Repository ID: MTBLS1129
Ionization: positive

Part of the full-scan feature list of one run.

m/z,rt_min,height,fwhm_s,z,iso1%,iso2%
255.945,1.28,1.0e4,5,-,-,-
348.068,1.28,5.7e3,7,1,15,-
357.077,1.29,3.6e3,14,-,-,-
239.966,1.29,4.2e3,2,-,-,-
126.989,1.29,3.8e3,47,-,-,-
173.001,1.30,4.2e3,21,-,-,-
236.073,1.30,2.0e4,3,-,-,-
218.145,1.30,1.3e4,5,-,-,-
194.152,1.31,5.2e3,11,-,-,-
257.979,1.32,1.3e4,3,-,-,-
158.961,1.32,5.2e3,25,-,-,-
316.052,1.32,4.2e3,77,-,-,-
236.070,1.37,2.1e4,25,-,-,-
232.927,1.37,7.8e3,53,-,-,-
169.046,1.37,4.6e3,31,-,-,-
139.986,1.37,4.4e3,122,-,-,-
255.000,1.38,4.5e3,8,-,-,-
239.969,1.38,4.2e3,3,-,-,-
308.954,1.39,3.6e3,21,-,-,-
257.979,1.39,1.3e4,2,-,-,-
274.965,1.39,5.2e3,50,-,-,-
239.962,1.41,4.2e3,4,-,-,-
322.055,1.45,4.0e3,7,-,-,-
306.081,1.46,1.4e4,6,-,-,-
308.046,1.46,9.0e3,8,-,-,-
284.099,1.46,6.2e3,6,1,13,-
309.044,1.46,6.1e3,8,1,14,-
119.035,1.47,4.9e3,7,-,-,-
574.161,1.47,4.7e3,4,1,22,-
353.041,1.47,2.2e4,6,1,13,-
412.077,1.47,8.0e3,6,-,-,-
371.051,1.47,7.7e3,7,1,20,-
193.004,1.47,4.7e3,7,-,-,-
482.999,1.47,4.3e3,5,1,22,-
258.130,1.47,4.2e3,27,-,-,-
237.989,1.47,3.9e3,7,-,-,-
220.999,1.48,1.6e4,7,-,-,-
159.027,1.48,1.3e4,8,-,-,-
429.067,1.48,6.7e3,6,1,15,-
229.155,1.48,6.3e3,6,-,-,-
269.086,1.48,4.6e3,7,-,-,-
257.979,1.51,1.3e4,1,-,-,-
77.039,1.52,1.5e4,1,-,-,-
198.940,1.52,1.4e4,1,-,-,-
318.878,1.52,1.0e4,1,-,-,-
88.023,1.52,9.9e3,42,-,-,-
100.112,1.52,9.5e3,2,-,-,-
231.908,1.52,9.4e3,42,-,-,-
350.836,1.52,7.9e3,3,-,-,-
151.035,1.52,7.4e3,4,-,-,-
220.874,1.52,6.6e3,2,-,-,-
382.072,1.52,6.3e3,2,-,-,-
491.827,1.52,5.8e3,2,-,-,-
428.003,1.52,4.8e3,1,-,-,-
101.950,1.52,4.6e3,4,-,-,-
458.859,1.52,4.6e3,2,-,-,-
185.559,1.53,4.3e3,51,-,-,-
272.933,1.54,4.6e3,2,-,-,-
158.028,1.56,2.3e4,91,-,-,-
239.966,1.56,4.7e3,5,-,-,-
173.000,1.60,3.8e3,16,-,-,-
289.926,1.61,6.6e3,51,-,-,-
357.080,1.65,3.7e3,21,1,22,-
236.070,1.65,1.9e4,4,-,-,-
173.078,1.66,1.1e4,5,-,-,-
257.975,1.66,1.3e4,3,-,-,-
254.997,1.66,5.0e3,5,-,-,-
338.948,1.66,3.9e3,49,-,-,-
308.956,1.67,3.7e3,14,-,-,-
130.016,1.68,4.5e3,50,-,-,-
236.073,1.69,2.0e4,2,-,-,-
290.944,1.69,1.3e4,50,-,-,-
272.936,1.69,4.3e3,3,-,-,-
147.989,1.69,3.7e3,53,-,-,-
236.070,1.71,2.0e4,6,-,-,-
239.966,1.71,4.2e3,5,-,-,-
291.964,1.71,4.2e3,51,-,-,-
257.979,1.72,1.4e4,15,-,-,-
108.536,1.72,6.0e3,48,-,-,-
254.997,1.72,5.4e3,4,-,-,-
173.000,1.72,4.1e3,8,-,-,-
160.987,1.72,1.7e4,52,-,-,-
220.023,1.72,1.4e4,50,-,-,-
79.018,1.72,1.3e4,52,-,-,-
204.045,1.72,4.5e3,50,1,17,14
203.034,1.73,2.2e4,51,-,-,-
118.122,1.74,1.0e4,48,1,8,-
162.007,1.74,7.0e3,52,-,-,-
187.056,1.75,1.5e4,51,-,-,-
334.027,1.76,3.6e3,3,-,-,-
387.708,1.77,5.4e3,3,2,38,-
134.117,1.77,1.9e4,8,-,-,-
293.074,1.77,1.0e4,4,-,-,-
275.073,1.78,6.1e3,5,-,-,-
250.080,1.78,5.8e3,7,-,-,-
328.142,1.79,5.4e3,3,-,-,-
185.022,1.79,1.1e4,53,-,-,-
350.660,1.79,6.1e3,3,2,35,-
309.164,1.79,4.8e3,3,2,42,-
920.270,1.79,4.6e3,3,2,81,-
453.120,1.80,3.6e3,3,1,20,-
439.177,1.80,4.2e3,3,-,-,-
169.046,1.81,5.4e3,17,-,-,-
412.256,1.82,2.2e4,3,1,22,10
285.667,1.82,2.0e4,3,2,32,-
570.324,1.82,1.7e4,3,1,25,-
304.639,1.82,9.4e3,3,2,29,-
202.013,1.82,5.4e3,52,-,-,-
592.306,1.82,5.3e3,3,-,-,-
159.076,1.82,4.5e3,3,-,-,-
420.902,1.82,3.9e3,3,-,-,-
315.929,1.82,3.5e3,2,2,29,-
412.252,1.82,2.2e4,3,1,22,10
206.631,1.82,5.2e3,3,2,25,-
417.202,1.82,5.0e3,3,2,50,-
614.290,1.82,4.9e3,3,1,28,-
257.975,1.83,1.1e4,4,-,-,-
239.966,1.83,4.4e3,6,-,-,-
258.130,1.83,4.2e3,7,-,-,-
165.047,1.83,3.7e3,30,2,21,-
192.065,1.83,1.9e4,3,1,9,-
146.059,1.83,1.1e4,3,-,-,-
209.090,1.83,1.0e4,3,1,13,-
359.197,1.83,6.2e3,3,2,33,-
255.817,1.83,5.2e3,3,3,46,-
246.206,1.83,4.1e3,3,-,-,-
174.054,1.83,4.1e3,3,-,-,-
136.073,1.84,6.1e3,2,-,-,-
594.300,1.84,4.8e3,3,-,-,-
195.960,1.84,3.8e3,4,-,-,-
603.260,1.85,9.1e3,3,-,-,-
167.011,1.85,8.7e3,52,-,-,-
321.109,1.85,6.3e3,3,2,32,-
314.693,1.85,5.1e3,3,-,-,-
323.181,1.85,4.0e3,2,2,43,-
399.187,1.85,3.6e3,3,-,-,-
351.164,1.86,2.0e4,2,2,32,-
271.670,1.86,1.7e4,4,2,50,-
349.712,1.86,4.2e3,3,-,-,-
271.667,1.87,1.9e4,2,2,46,-
582.321,1.87,1.4e4,3,1,24,-
299.647,1.87,1.1e4,2,2,34,-
668.031,1.87,9.9e3,3,-,-,-
604.302,1.87,6.6e3,3,1,29,-
274.826,1.87,4.5e3,3,-,-,-
70.012,1.87,4.5e3,53,-,-,-
375.550,1.87,3.9e3,2,-,-,-
630.085,1.87,2.3e4,2,1,18,-
346.033,1.87,2.2e4,2,2,23,-
653.112,1.87,2.0e4,2,1,20,-
542.067,1.87,2.0e4,2,1,13,-
327.060,1.87,1.9e4,2,2,22,-
355.039,1.87,1.8e4,2,-,-,-
112.050,1.87,1.4e4,2,-,-,-
136.062,1.87,1.3e4,2,-,-,-
413.203,1.87,9.5e3,3,-,-,-
278.071,1.87,6.8e3,2,-,-,-
388.008,1.87,6.4e3,2,-,-,-
334.520,1.87,5.6e3,3,-,-,-
561.339,1.87,5.4e3,2,-,-,-
338.049,1.87,5.3e3,2,2,32,-
691.061,1.87,5.3e3,3,1,25,-
397.012,1.87,4.9e3,2,2,27,-
652.058,1.87,4.0e3,3,-,-,-
330.058,1.87,3.9e3,2,-,-,-
355.539,1.87,3.6e3,2,-,-,-
152.056,1.88,1.8e4,3,-,-,-
354.029,1.88,9.8e3,2,2,34,-
556.004,1.88,4.2e3,2,-,-,-
669.105,1.88,1.5e4,2,1,23,-
153.041,1.88,1.4e4,2,-,-,-
310.175,1.88,1.3e4,7,1,19,-
307.063,1.88,8.7e3,2,-,-,-
458.272,1.88,7.7e3,2,-,-,-
363.195,1.88,4.8e3,2,2,43,-
378.214,1.88,3.9e3,2,3,50,-
494.248,1.88,3.9e3,2,-,-,-
472.273,1.88,3.5e3,2,2,42,-
738.374,1.89,9.3e3,2,1,35,-
498.553,1.89,5.2e3,2,2,51,-
435.707,1.89,4.4e3,2,-,-,-
290.170,1.89,3.9e3,2,2,32,-
550.114,1.89,3.7e3,2,-,-,-
716.391,1.89,1.8e4,2,-,-,-
416.729,1.89,1.0e4,2,2,48,-
479.580,1.89,8.2e3,2,-,-,-
358.701,1.89,6.3e3,2,-,-,-
493.291,1.89,4.0e3,2,2,57,-
263.068,1.90,2.3e4,3,-,-,-
234.062,1.90,1.1e4,3,-,-,-
254.161,1.90,6.4e3,3,-,-,-
272.021,1.90,5.0e3,3,-,-,-
407.237,1.90,4.9e3,3,2,47,-
504.280,1.90,3.7e3,2,2,50,-
654.095,1.90,1.7e4,2,1,22,-
234.059,1.90,1.3e4,3,1,21,-
302.003,1.90,1.2e4,3,-,-,-
453.063,1.90,1.1e4,3,1,20,-
486.284,1.90,7.2e3,3,2,58,-
467.079,1.90,5.6e3,2,-,-,-
385.084,1.90,4.8e3,2,-,-,-
266.013,1.90,4.4e3,3,-,-,-
428.283,1.90,4.3e3,2,1,26,-
505.758,1.90,4.0e3,2,2,46,-
470.626,1.90,3.8e3,1,-,-,-
353.136,1.90,3.7e3,2,-,-,-
380.097,1.90,3.6e3,2,2,63,-
119.072,1.91,2.3e4,3,-,-,-
267.029,1.91,1.8e4,3,-,-,-
204.033,1.91,1.5e4,2,-,-,-
131.049,1.91,1.5e4,3,-,-,-
534.187,1.91,1.4e4,2,1,31,-
333.991,1.91,1.3e4,4,1,17,-
93.069,1.91,1.3e4,3,1,9,-
77.038,1.91,1.2e4,3,-,-,-
120.879,1.91,1.2e4,1,-,-,-
188.067,1.91,1.2e4,3,1,10,-
391.094,1.91,9.7e3,2,-,-,-
388.084,1.91,8.4e3,2,2,40,-
286.574,1.91,8.0e3,2,-,-,-
245.061,1.91,8.0e3,3,-,-,-
117.057,1.91,7.7e3,3,-,-,-
233.552,1.91,5.8e3,3,-,-,-
692.043,1.91,5.3e3,2,1,27,-
352.001,1.91,4.7e3,3,-,-,-
564.150,1.91,4.6e3,2,2,64,-
518.213,1.91,4.4e3,2,1,43,29
556.170,1.91,4.2e3,2,2,42,-
247.128,1.91,4.0e3,2,-,-,-
621.333,1.91,1.5e4,2,1,26,-
210.050,1.91,4.6e3,3,-,-,-
599.353,1.91,4.2e3,3,1,34,-
550.118,1.92,6.2e3,2,-,-,-
281.113,1.92,6.1e3,3,-,-,-
570.333,1.92,5.0e3,3,-,-,-
390.205,1.92,4.1e3,2,-,-,-
589.139,1.92,1.1e4,2,-,-,-
627.356,1.92,9.0e3,2,-,-,-
306.053,1.92,7.4e3,3,-,-,-
649.339,1.92,5.5e3,2,1,33,-
439.598,1.92,5.4e3,2,-,-,-
573.143,1.93,1.3e4,3,-,-,-
314.182,1.93,9.0e3,2,2,31,-
314.047,1.93,3.7e3,1,-,-,-
414.270,1.93,9.6e3,2,-,-,-
279.092,1.93,7.8e3,73,-,-,-
207.640,1.93,7.1e3,3,-,-,-
465.274,1.93,6.4e3,2,2,53,-
462.101,1.93,5.5e3,2,-,-,-
379.232,1.93,5.4e3,2,-,-,-
490.281,1.94,1.5e4,2,2,53,-
179.128,1.94,1.5e4,2,2,20,-
336.069,1.94,9.5e3,2,1,14,-
421.758,1.94,5.4e3,2,2,38,-
476.264,1.94,5.2e3,2,-,-,-
501.270,1.94,4.3e3,2,2,66,-
343.232,1.94,3.8e3,2,-,-,-
537.274,1.94,3.6e3,2,1,30,-
491.262,1.94,7.2e3,2,2,51,-
309.186,1.94,6.4e3,2,3,37,-
674.392,1.94,4.5e3,2,-,-,-
353.180,1.94,4.4e3,2,-,-,-
285.169,1.95,9.4e3,2,2,56,-
494.263,1.95,8.8e3,2,2,60,-
331.197,1.95,6.7e3,2,1,23,-
401.213,1.95,5.8e3,3,-,-,-
382.220,1.95,4.6e3,2,-,-,-
325.170,1.95,4.3e3,3,3,62,-
502.246,1.95,4.3e3,3,-,-,-
943.558,1.95,4.2e3,2,1,59,-
308.685,1.95,4.1e3,3,-,-,-
364.706,1.96,1.4e4,2,-,-,-
236.073,1.96,6.1e3,12,-,-,-
750.384,1.96,4.1e3,2,-,-,-
458.729,1.96,4.0e3,2,-,-,-
240.102,1.96,2.4e4,2,-,-,-
386.688,1.96,6.9e3,2,2,78,-
751.382,1.96,6.3e3,2,1,30,-
262.083,1.96,6.2e3,2,-,-,-
412.249,1.96,5.4e3,2,-,-,-
239.966,1.96,4.7e3,3,-,-,-
383.679,1.96,3.7e3,3,-,-,-
250.093,1.97,1.7e4,2,-,-,-
263.593,1.97,1.2e4,2,2,29,-
342.165,1.97,7.0e3,3,-,-,-
236.070,1.97,6.0e3,6,-,-,-
352.192,1.97,5.5e3,2,2,40,-
641.358,1.97,5.1e3,3,-,-,-
398.176,1.97,3.9e3,2,-,-,-
574.125,1.97,5.0e3,2,-,-,-
162.007,1.97,4.0e3,55,-,-,-
335.513,1.97,3.6e3,2,3,62,-
348.846,1.97,3.6e3,2,3,53,-
310.128,1.98,9.1e3,3,-,-,-
272.166,1.98,7.3e3,3,-,-,-
515.320,1.98,6.1e3,2,1,26,-
328.137,1.98,4.4e3,4,-,-,-
409.891,1.98,3.9e3,2,-,-,-
430.204,1.98,1.6e4,2,2,38,-
328.697,1.98,1.0e4,2,2,46,-
305.085,1.98,9.7e3,2,-,-,-
285.134,1.98,8.2e3,1,-,-,-
815.436,1.98,4.9e3,2,-,-,-
722.381,1.98,4.6e3,2,1,44,-
443.723,1.98,4.1e3,2,2,71,-
837.419,1.98,4.0e3,2,1,36,-
410.711,1.98,3.8e3,2,2,46,-
509.222,1.99,2.0e4,2,2,49,-
350.704,1.99,1.6e4,2,2,34,-
487.241,1.99,1.5e4,2,2,47,-
427.195,1.99,1.2e4,2,2,39,-
498.229,1.99,1.1e4,2,2,46,-
419.215,1.99,1.0e4,2,2,48,-
437.721,1.99,5.5e3,2,-,-,-
506.212,1.99,5.4e3,2,2,49,-
393.720,1.99,5.3e3,1,-,-,-
465.706,1.99,4.7e3,2,2,42,-
274.178,1.99,4.0e3,2,-,-,-
744.363,1.99,3.7e3,2,-,-,-
387.221,1.99,3.6e3,1,2,54,-
203.034,1.99,9.6e3,24,-,-,-
370.204,2.00,1.2e4,2,-,-,-
370.543,2.00,5.7e3,2,-,-,-
319.650,2.00,3.6e3,2,-,-,-
529.310,2.01,1.2e4,2,1,25,10
377.523,2.01,1.1e4,2,3,61,-
622.326,2.01,9.2e3,3,-,-,-
551.289,2.01,5.5e3,2,-,-,-
303.165,2.01,5.0e3,3,-,-,-
386.191,2.01,4.7e3,2,3,59,-
300.679,2.01,4.3e3,3,2,47,-
584.755,2.01,4.2e3,3,2,64,-
357.214,2.01,3.7e3,3,-,-,-
565.781,2.01,9.9e3,2,2,56,-
557.795,2.01,6.1e3,2,2,67,-
371.239,2.01,5.4e3,2,2,37,-
469.889,2.01,5.3e3,3,-,-,-
414.731,2.01,5.2e3,2,-,-,-
403.884,2.01,5.1e3,2,3,90,-
576.768,2.01,5.0e3,2,2,52,-
497.766,2.01,3.5e3,2,-,-,-
198.941,2.02,1.4e4,1,-,-,-
318.878,2.02,1.0e4,1,-,-,-
280.099,2.02,9.5e3,2,-,-,-
88.023,2.02,8.7e3,1,-,-,-
188.918,2.02,8.0e3,1,-,-,-
329.163,2.02,9.0e3,2,-,-,-
374.879,2.02,8.2e3,2,-,-,-
400.673,2.02,6.1e3,2,2,37,-
290.944,2.03,8.2e3,25,-,-,-
239.969,2.03,5.2e3,4,-,-,-
272.676,2.03,4.7e3,2,-,-,-
340.701,2.03,4.3e3,2,2,39,-
809.409,2.04,1.4e4,2,1,40,-
315.681,2.04,1.3e4,3,2,52,-
315.186,2.04,1.0e4,3,-,-,-
413.192,2.04,8.5e3,2,2,42,-
787.428,2.04,7.9e3,3,1,36,-
831.391,2.04,7.7e3,2,1,37,-
275.797,2.04,5.9e3,2,-,-,-
426.569,2.04,5.8e3,3,3,78,-
405.206,2.04,5.6e3,3,2,44,-
424.188,2.04,4.3e3,3,-,-,-
416.200,2.04,4.1e3,2,2,47,-
370.730,2.04,3.7e3,2,-,-,-
126.989,2.04,3.6e3,48,-,-,-
470.739,2.04,6.9e3,2,2,53,-
118.122,2.05,5.0e3,21,-,-,-
297.154,2.05,3.5e3,2,-,-,-
324.679,2.05,6.8e3,2,2,39,-
337.196,2.05,4.1e3,3,2,47,-
376.171,2.06,1.5e4,2,-,-,-
390.212,2.06,1.4e4,2,-,-,-
472.239,2.06,1.3e4,2,1,23,-
247.128,2.06,7.2e3,2,-,-,-
358.159,2.06,4.2e3,2,-,-,-
566.769,2.06,4.1e3,2,-,-,-
659.796,2.06,1.2e4,2,2,66,-
446.907,2.06,6.1e3,3,-,-,-
452.849,2.06,5.2e3,2,3,68,-
330.192,2.06,4.5e3,4,2,42,-
302.175,2.06,3.5e3,2,-,-,-
257.979,2.07,9.6e3,27,-,-,-
365.239,2.07,7.2e3,2,2,46,-
276.177,2.07,6.1e3,2,-,-,-
335.431,2.07,4.3e3,2,-,-,-
330.930,2.07,3.6e3,2,-,-,-
678.770,2.07,3.6e3,3,2,78,-
358.695,2.07,4.5e3,2,-,-,-
185.022,2.08,1.1e4,69,-,-,-
539.798,2.08,1.0e4,2,2,41,-
299.149,2.08,6.5e3,2,-,-,-
244.165,2.08,3.6e3,7,-,-,-
318.166,2.08,6.1e3,2,2,32,-
202.014,2.08,5.5e3,160,-,-,-
628.256,2.08,4.8e3,2,1,30,-
187.055,2.09,7.8e3,37,-,-,-
395.907,2.09,5.1e3,3,3,79,-
328.174,2.09,5.2e3,3,2,25,-
316.187,2.10,8.5e3,2,-,-,-
